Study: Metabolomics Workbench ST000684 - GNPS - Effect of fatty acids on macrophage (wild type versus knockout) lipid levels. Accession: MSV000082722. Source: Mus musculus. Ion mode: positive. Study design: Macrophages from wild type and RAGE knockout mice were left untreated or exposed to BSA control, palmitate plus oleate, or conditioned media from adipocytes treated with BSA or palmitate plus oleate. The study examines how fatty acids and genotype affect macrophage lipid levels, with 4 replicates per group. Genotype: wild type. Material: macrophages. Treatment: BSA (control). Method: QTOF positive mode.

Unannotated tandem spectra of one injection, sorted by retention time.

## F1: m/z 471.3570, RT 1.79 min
major [>20%] at m/z 411.309,413.308,471.363.
minor [<20%] at m/z 59.063,227.123,301.216,367.208,377.288,393.298,395.286,399.214,410.295,410.312,436.325,439.271,453.295,453.326,454.384.

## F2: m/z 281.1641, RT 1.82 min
major [>20%] at m/z 149.022,150.026,151.028,281.166.
minor [<20%] at m/z 94.038,121.028,122.032,123.032,198.166,205.085,206.089,207.092,263.238.

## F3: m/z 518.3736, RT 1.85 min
major [>20%] at m/z 159.064,381.301,518.369.
minor [<20%] at m/z 143.152,265.253,377.302,377.316,441.324,457.199,459.242,459.297,474.185,483.357,483.375,483.404,500.399,501.315,501.346.

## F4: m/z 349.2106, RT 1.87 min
major [>20%] at m/z 349.213.
minor [<20%] at m/z 71.063,120.090,145.104,149.025,173.099,219.180,249.220,296.921,307.226,314.177,314.273,314.925,331.294,331.952,332.012,332.298,332.942.

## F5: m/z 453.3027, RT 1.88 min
major [>20%] at m/z 395.400,453.298.
minor [<20%] at m/z 123.117,239.152,240.159,322.328,378.384,417.286,435.281,435.309,436.381.

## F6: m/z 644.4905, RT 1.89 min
major [>20%] at m/z 644.493.
minor [<20%] at m/z 133.084,177.117,213.119,313.270,366.140,453.357,459.283,461.322,532.346,533.340,584.230,584.281,585.304,585.327,609.408,609.439,627.476.

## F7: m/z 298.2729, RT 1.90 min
major [>20%] at m/z 149.023,150.025,151.029,281.163,298.276.
minor [<20%] at m/z 102.124,155.041,165.124,196.914,205.085,206.083,206.096,207.095,239.140,256.169,256.966,263.245,281.243.

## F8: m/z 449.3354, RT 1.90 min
major [>20%] at m/z 291.234,378.284,396.295,449.331.
minor [<20%] at m/z 59.063,174.105,228.197,312.235,350.254,350.274,350.307,395.040,414.305,414.323,415.315,431.316,432.280,432.315.

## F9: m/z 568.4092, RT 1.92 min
major [>20%] at m/z 510.355.
minor [<20%] at m/z 104.107,184.072,492.346,568.408.

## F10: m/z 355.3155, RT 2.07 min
major [>20%] at m/z 59.062,149.022,199.071,267.120,279.163,295.202,295.264,305.243,314.280,320.293,323.257,323.286,337.273,337.305,337.321,337.336,338.228,338.319.

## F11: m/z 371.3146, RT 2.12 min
major [>20%] at m/z 59.063,330.248,371.313.
minor [<20%] at m/z 57.074,81.070,111.038,123.113,129.053,168.980,268.978,313.269,321.278,336.291,336.310,336.333,353.317,354.296,354.314.

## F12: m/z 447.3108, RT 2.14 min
major [>20%] at m/z 303.231,321.239,430.304.
minor [<20%] at m/z 95.087,123.116,131.084,137.131,145.094,147.124,149.024,149.129,191.105,207.210,257.229,275.229,412.303.

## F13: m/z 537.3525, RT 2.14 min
major [>20%] at m/z 537.356.
minor [<20%] at m/z 59.063,104.112,173.080,174.080,181.126,184.069,185.082,343.182,365.270,377.286,455.290,477.154,477.187,477.306,493.171,494.287,519.356.

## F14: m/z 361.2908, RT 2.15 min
major [>20%] at m/z 301.139,301.212,361.289.
minor [<20%] at m/z 59.063,105.033,157.102,163.076,164.080,181.091,195.118,255.230,269.298,269.311,302.140,303.222,326.274,344.152,344.283.

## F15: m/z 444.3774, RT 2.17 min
major [>20%] at m/z 59.063,409.289,426.304,427.330,444.378.
minor [<20%] at m/z 185.122,249.218,317.237,343.131,359.299,377.320,381.271,399.297,408.303,408.363,409.350,427.299,427.377.

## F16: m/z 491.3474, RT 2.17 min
major [>20%] at m/z 491.354.
minor [<20%] at m/z 59.062,216.047,314.280,328.298,371.191,379.161,410.324,431.120,431.252,431.319,431.354,455.272,455.350,456.342,456.379,473.364,474.372.

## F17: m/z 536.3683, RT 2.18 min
major [>20%] at m/z 536.364.
minor [<20%] at m/z 173.083,184.072,279.230,280.234,281.051,364.256,395.307,416.282,451.274,454.299,476.164,476.244,478.237,493.302,495.361,518.374,519.232.

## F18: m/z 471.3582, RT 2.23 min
major [>20%] at m/z 59.063,310.169,345.226,351.196,471.355.
minor [<20%] at m/z 295.195,308.152,344.222,344.247,353.241,370.192,411.246,411.299,428.277,453.174,453.275,453.304,454.370.

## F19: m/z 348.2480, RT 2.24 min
major [>20%] at m/z 348.253.
minor [<20%] at m/z 71.089,98.983,113.062,119.089,176.991,239.235,239.252,255.008,279.230,304.305,313.275,331.002,331.018,331.231,331.272,331.287,331.308.

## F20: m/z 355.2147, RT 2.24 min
major [>20%] at m/z 295.196.
minor [<20%] at m/z 355.218.

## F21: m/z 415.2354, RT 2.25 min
major [>20%] at m/z 295.195,355.215.
minor [<20%] at m/z 379.302,397.310.

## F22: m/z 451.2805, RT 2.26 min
major [>20%] at m/z 123.115,141.129,142.128,149.022,295.192,391.316,393.298,410.157,415.282,433.278,433.336,434.292,434.311.
minor [<20%] at m/z 59.061,391.232,416.298,416.334,419.305.

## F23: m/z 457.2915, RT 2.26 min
major [>20%] at m/z 296.198,457.294.
minor [<20%] at m/z 59.065,295.194,315.158,336.225,337.223,355.230,356.218,356.258,397.189,397.237,397.276,397.305,416.274,440.249,440.340.

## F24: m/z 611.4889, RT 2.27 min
major [>20%] at m/z 295.195,551.437.
minor [<20%] at m/z 355.214,524.370,593.369.

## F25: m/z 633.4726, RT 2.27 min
major [>20%] at m/z 573.417.
minor [<20%] at m/z 295.194,377.200,551.433,573.348.

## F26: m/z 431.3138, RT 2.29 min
major [>20%] at m/z 311.294,312.297,431.316.
minor [<20%] at m/z 121.103,139.111,145.097,163.110,207.113,209.083,231.141,257.199,367.312,390.283,395.296,396.302,396.349,413.305,413.331.

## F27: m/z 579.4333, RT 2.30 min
major [>20%] at m/z 301.141.
minor [<20%] at m/z 301.210,579.432.

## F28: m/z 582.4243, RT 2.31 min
major [>20%] at m/z 524.370,582.423.
minor [<20%] at m/z 104.107,184.073,506.361.

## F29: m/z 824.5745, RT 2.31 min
major [>20%] at m/z 546.348,824.566.
minor [<20%] at m/z 104.110,184.076,203.012,465.242,469.277,487.266,487.284,525.355,551.504,568.321,568.340,641.447,764.448,765.421,806.500,806.548.

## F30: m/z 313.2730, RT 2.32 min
major [>20%] at m/z 91.055,149.023,205.087.
minor [<20%] at m/z 59.063,65.039,239.069,281.242,295.198,296.186.

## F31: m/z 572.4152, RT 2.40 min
major [>20%] at m/z 425.329,513.292.
minor [<20%] at m/z 59.062,104.106,294.208,299.147,301.135,311.296,327.192,367.312,367.331,383.236,397.298,511.223,512.253,536.238,537.430,537.461.

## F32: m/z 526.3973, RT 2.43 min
major [>20%] at m/z 184.073,465.236,508.366.
minor [<20%] at m/z 104.106,105.110,167.978,185.076,186.078,341.306,406.190,483.246,508.301,509.399.

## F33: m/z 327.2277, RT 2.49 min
major [>20%] at m/z 327.229.
minor [<20%] at m/z 59.064,98.984,152.061,153.069,174.992,184.098,215.025,228.088,233.036,250.998,251.045,295.260,309.305,310.194,310.224,310.281,310.314.

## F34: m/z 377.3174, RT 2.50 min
major [>20%] at m/z 256.963,336.186,377.317.
minor [<20%] at m/z 59.063,98.978,123.114,217.055,235.059,261.035,261.046,294.181,317.020,340.774,342.203,342.269,359.285,359.297,360.318.

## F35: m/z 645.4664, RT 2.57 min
major [>20%] at m/z 645.471.
minor [<20%] at m/z 89.060,133.085,177.114,265.166,366.140,367.247,453.179,459.284,482.388,527.238,610.454,627.409,627.469,628.369,628.451,628.481,636.951.

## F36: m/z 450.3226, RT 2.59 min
major [>20%] at m/z 141.126,433.298.
minor [<20%] at m/z 59.063,85.103,88.113,123.118,127.109,149.023,275.158,293.180,305.246,379.290,399.332,409.258,415.230,415.308,415.337,433.349.

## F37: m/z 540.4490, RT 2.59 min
major [>20%] at m/z 540.450.
minor [<20%] at m/z 59.063,88.114,89.063,123.115,262.114,327.207,400.995,480.238,487.404,487.428,489.052,505.096,505.402,505.445,523.358,523.412,523.435.

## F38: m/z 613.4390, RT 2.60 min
major [>20%] at m/z 335.126,613.446.
minor [<20%] at m/z 59.063,301.121,301.141,335.260,443.318,458.012,488.046,488.062,519.455,533.371,553.170,555.433,555.451,578.352,595.383,596.477.

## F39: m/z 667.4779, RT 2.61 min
major [>20%] at m/z 552.506,667.481.
minor [<20%] at m/z 89.059,133.083,177.110,337.293,649.422,658.962.

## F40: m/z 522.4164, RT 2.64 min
major [>20%] at m/z 88.113,433.304,487.363,522.420.
minor [<20%] at m/z 59.064,149.021,184.072,243.294,279.157,285.168,293.162,383.318,433.328,487.327,504.457,505.322,505.347,505.365.

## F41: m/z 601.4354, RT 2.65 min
major [>20%] at m/z 601.444.
minor [<20%] at m/z 59.063,71.090,89.061,131.071,133.086,155.098,177.112,221.137,313.317,341.771,415.254,416.261,584.436,592.926,593.420,593.447,599.513.

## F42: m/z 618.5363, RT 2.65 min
major [>20%] at m/z 383.332,418.369.
minor [<20%] at m/z 161.130,255.212,271.207,355.334,365.321,384.334,384.355,400.349,401.343,419.372,455.336,477.357,527.317,555.350,583.402,601.395.

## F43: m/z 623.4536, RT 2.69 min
major [>20%] at m/z 482.357,623.451.
minor [<20%] at m/z 59.064,89.060,133.085,177.109,184.069,199.124,313.317,328.078,342.308,353.216,502.810,525.477,563.202,563.346,614.938,615.439.

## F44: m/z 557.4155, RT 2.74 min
major [>20%] at m/z 557.417.
minor [<20%] at m/z 89.061,133.085,177.111,221.138,279.098,301.150,319.760,371.226,372.236,436.778,497.295,503.298,540.394,540.427,548.899,549.402,555.642.

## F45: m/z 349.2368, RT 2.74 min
major [>20%] at m/z 149.023,314.276,332.288,349.239.
minor [<20%] at m/z 57.073,71.088,85.103,99.116,167.032,191.073,233.117,239.236,240.240,247.136,251.132,307.211,313.279,332.208.

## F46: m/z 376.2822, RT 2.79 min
major [>20%] at m/z 256.963,267.265,334.237,341.298,359.313.
minor [<20%] at m/z 109.099,111.034,123.113,249.250,265.249,266.257,301.246,316.005,317.234,339.289,340.302,341.176,359.276.

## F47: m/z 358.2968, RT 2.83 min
major [>20%] at m/z 358.295.
minor [<20%] at m/z 87.045,88.116,212.237,229.040,247.046,256.266,256.964,266.255,272.261,273.260,298.277,309.279,340.293,340.361,341.093,341.305,341.362.

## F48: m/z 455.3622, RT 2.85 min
major [>20%] at m/z 59.063,321.215,455.361.
minor [<20%] at m/z 171.121,315.158,329.145,335.228,395.088,395.117,395.242,395.261,395.293,395.307,411.299,414.272,420.320,437.348,438.401.

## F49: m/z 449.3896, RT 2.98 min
major [>20%] at m/z 59.063,449.395.
minor [<20%] at m/z 88.114,149.022,171.152,184.075,293.172,307.189,376.320,413.322,414.337,431.321,432.208,432.312,432.342,432.379.

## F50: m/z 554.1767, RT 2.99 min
major [>20%] at m/z 223.062,281.050,355.070,371.101,537.437,554.175.
minor [<20%] at m/z 73.048,133.086,177.114,207.032,266.997,297.080,341.016,445.124,494.237,519.142,536.434,537.145.

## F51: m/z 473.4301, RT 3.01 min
major [>20%] at m/z 88.113,473.432.
minor [<20%] at m/z 59.063,157.085,209.078,301.125,385.192,399.206,400.308,413.290,413.328,438.357,456.241,456.398.

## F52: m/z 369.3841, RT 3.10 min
major [>20%] at m/z 324.326,369.384.

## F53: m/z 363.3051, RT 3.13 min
major [>20%] at m/z 149.023,328.293,346.304,363.306.
minor [<20%] at m/z 57.072,71.087,95.086,99.116,157.099,159.117,247.132,253.253,254.254,265.143,272.265,327.289.

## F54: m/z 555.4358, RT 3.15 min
major [>20%] at m/z 497.277.
minor [<20%] at m/z 59.062,211.040,355.079,356.071,367.280,425.318,441.220,470.249,477.437,481.304,495.227,495.264,537.217,537.389,537.427.

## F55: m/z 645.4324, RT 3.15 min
major [>20%] at m/z 301.140,645.437.
minor [<20%] at m/z 367.282,585.395,610.427.

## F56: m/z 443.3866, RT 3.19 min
major [>20%] at m/z 309.210,323.226.
minor [<20%] at m/z 256.263,383.248,383.277,425.373,443.383.

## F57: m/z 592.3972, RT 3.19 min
major [>20%] at m/z 392.294,592.402.
minor [<20%] at m/z 183.106,201.111,294.314,308.260,308.278,383.337,451.370,466.339,532.350,534.336,557.412,557.460,574.398,575.387,575.432,575.464.

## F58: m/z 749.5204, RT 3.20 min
major [>20%] at m/z 629.477,689.502,749.521.
minor [<20%] at m/z 351.316,367.283,391.212,405.223,405.312,437.258,465.252,471.309,615.462,630.482,675.473,690.485,707.509,732.475.

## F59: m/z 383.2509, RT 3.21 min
major [>20%] at m/z 323.226,383.254.
minor [<20%] at m/z 301.140,365.315.

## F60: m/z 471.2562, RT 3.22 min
major [>20%] at m/z 471.255.
minor [<20%] at m/z 59.063,113.060,310.254,329.239,351.253,379.191,394.386,411.246,411.299,413.261,418.375,436.336,454.202,454.225,454.259,454.377,469.751.

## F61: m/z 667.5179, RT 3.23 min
major [>20%] at m/z 323.225,552.505,607.496,667.516.
minor [<20%] at m/z 301.139,309.211,323.313,341.244,351.310,383.247,389.334,607.424,608.414,609.434,649.390,649.446.

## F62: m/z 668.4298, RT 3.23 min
major [>20%] at m/z 668.424.
minor [<20%] at m/z 146.981,279.156,309.211,310.210,323.224,323.317,324.231,324.319,383.247,463.380,485.359,552.508,553.507,608.385,608.500,609.357,609.384.

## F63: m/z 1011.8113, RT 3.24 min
major [>20%] at m/z 667.516,727.538,951.678,951.725,1011.809.
minor [<20%] at m/z 309.208,383.243,705.531,727.475,727.507,929.681,951.796.

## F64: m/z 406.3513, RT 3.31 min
major [>20%] at m/z 263.276,353.308,388.347,406.352.
minor [<20%] at m/z 57.070,95.084,123.115,129.054,261.263,279.270,283.264,293.283,365.331,371.133,371.189,371.326,389.307,389.337.

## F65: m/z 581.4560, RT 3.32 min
major [>20%] at m/z 59.063,301.140,302.143,303.144,564.376.
minor [<20%] at m/z 102.124,121.097,184.076,191.154,385.335,386.337,393.282,393.309,437.269,521.359,563.455.

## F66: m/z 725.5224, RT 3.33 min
major [>20%] at m/z 725.515.
minor [<20%] at m/z 89.059,133.084,177.108,221.133,335.127,339.291,385.371,392.295,393.283,408.293,409.299,413.265,716.990,717.013,717.033,717.503,723.261.

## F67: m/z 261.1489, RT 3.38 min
major [>20%] at m/z 98.975,99.978,140.003,141.006,159.032,160.000,200.059,201.058,226.186.
minor [<20%] at m/z 135.077,158.991,159.004,160.035.

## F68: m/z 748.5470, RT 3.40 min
major [>20%] at m/z 748.539.
minor [<20%] at m/z 117.024,167.036,184.071,309.275,341.084,341.101,341.262,358.364,365.308,381.284,391.285,589.467,589.498,607.477,688.449,730.491,731.489.

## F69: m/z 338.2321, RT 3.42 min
major [>20%] at m/z 59.063,256.265.
minor [<20%] at m/z 60.066,60.083,83.086,84.083,88.115,149.026,152.046,170.087,195.106,205.086,280.093,280.109,280.209,296.193,321.217,321.243.

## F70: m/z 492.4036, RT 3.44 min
major [>20%] at m/z 102.128,363.172,419.238,475.307,492.408.
minor [<20%] at m/z 101.109,251.046,301.140,307.101,307.122,363.200,391.278,411.091,475.278.

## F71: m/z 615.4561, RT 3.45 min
major [>20%] at m/z 615.455.
minor [<20%] at m/z 59.064,89.061,133.086,177.112,199.128,221.137,309.191,341.330,385.353,468.372,472.289,480.796,495.258,598.433,606.942,607.446,613.486.

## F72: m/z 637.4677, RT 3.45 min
major [>20%] at m/z 637.464.
minor [<20%] at m/z 71.086,89.060,133.084,177.111,221.140,243.150,341.339,385.369,502.814,503.317,577.368,591.359,620.437,628.957,629.456,635.432,635.932.

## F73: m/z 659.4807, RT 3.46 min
major [>20%] at m/z 659.480.
minor [<20%] at m/z 59.062,89.060,133.084,177.112,221.137,297.310,301.141,341.343,385.371,413.266,516.312,525.329,539.324,624.465,650.970,651.466,651.486.

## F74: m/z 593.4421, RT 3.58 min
major [>20%] at m/z 593.440.
minor [<20%] at m/z 89.059,133.084,177.111,221.138,265.165,309.194,341.344,353.217,385.361,450.276,458.790,520.337,533.322,535.362,576.406,584.929,585.432.
